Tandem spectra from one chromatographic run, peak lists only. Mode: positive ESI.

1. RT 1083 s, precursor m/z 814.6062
1) [125.000]=3
2) [146.982]=2
3) [184.074]=100
4) [279.950]=2
5) [489.101]=2
6) [629.552]=4
7) [796.569]=2

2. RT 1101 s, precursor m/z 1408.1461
1) [685.495]=3
2) [686.519]=4
3) [703.528]=90
4) [704.516]=100
5) [705.506]=16
6) [717.534]=3
7) [718.593]=4
8) [886.561]=51
9) [887.563]=69
10) [888.521]=15

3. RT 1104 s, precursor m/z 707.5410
1) [184.020]=100
2) [185.043]=26
3) [186.116]=12
4) [187.207]=3
5) [689.598]=4

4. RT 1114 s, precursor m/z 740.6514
1) [184.017]=100
2) [185.013]=26
3) [186.056]=9
4) [555.617]=2
5) [599.476]=6
6) [710.705]=23
7) [722.622]=16

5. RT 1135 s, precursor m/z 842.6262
1) [184.046]=3
2) [659.527]=18
3) [783.484]=100
4) [784.616]=37
5) [804.701]=6
6) [815.293]=4
7) [823.185]=2
8) [824.753]=3

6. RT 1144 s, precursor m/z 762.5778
1) [125.000]=4
2) [184.074]=100
3) [185.077]=44
4) [186.078]=48
5) [187.081]=11

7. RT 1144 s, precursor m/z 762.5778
1) [184.014]=100
2) [185.009]=53
3) [186.019]=56
4) [187.092]=13

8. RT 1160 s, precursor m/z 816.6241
1) [183.994]=100
2) [502.325]=4
3) [503.447]=3
4) [504.281]=6
5) [505.264]=3
6) [506.449]=4
7) [526.316]=2
8) [550.279]=13
9) [674.745]=7
10) [675.558]=10
11) [757.499]=3
12) [758.525]=26
13) [773.544]=2

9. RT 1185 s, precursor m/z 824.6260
1) [95.983]=5
2) [103.972]=5
3) [162.956]=9
4) [184.073]=100
5) [185.077]=11
6) [198.089]=17
7) [205.859]=5
8) [208.242]=5
9) [408.799]=5
10) [427.377]=5
11) [712.496]=6
12) [728.423]=6
13) [765.462]=10

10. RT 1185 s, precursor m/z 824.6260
1) [183.944]=9
2) [185.160]=3
3) [198.104]=4
4) [528.351]=2
5) [641.631]=6
6) [684.127]=2
7) [764.509]=10
8) [765.479]=100
9) [766.579]=56
10) [807.627]=3

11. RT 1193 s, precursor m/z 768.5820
1) [183.958]=100
2) [184.949]=20
3) [185.965]=5
4) [526.311]=3
5) [527.254]=5
6) [528.228]=3
7) [585.545]=3
8) [626.520]=3
9) [627.457]=17
10) [709.438]=9

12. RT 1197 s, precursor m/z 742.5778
1) [184.002]=100
2) [480.355]=2
3) [502.252]=11
4) [601.436]=92

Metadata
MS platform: LTQ Velos ETD
Study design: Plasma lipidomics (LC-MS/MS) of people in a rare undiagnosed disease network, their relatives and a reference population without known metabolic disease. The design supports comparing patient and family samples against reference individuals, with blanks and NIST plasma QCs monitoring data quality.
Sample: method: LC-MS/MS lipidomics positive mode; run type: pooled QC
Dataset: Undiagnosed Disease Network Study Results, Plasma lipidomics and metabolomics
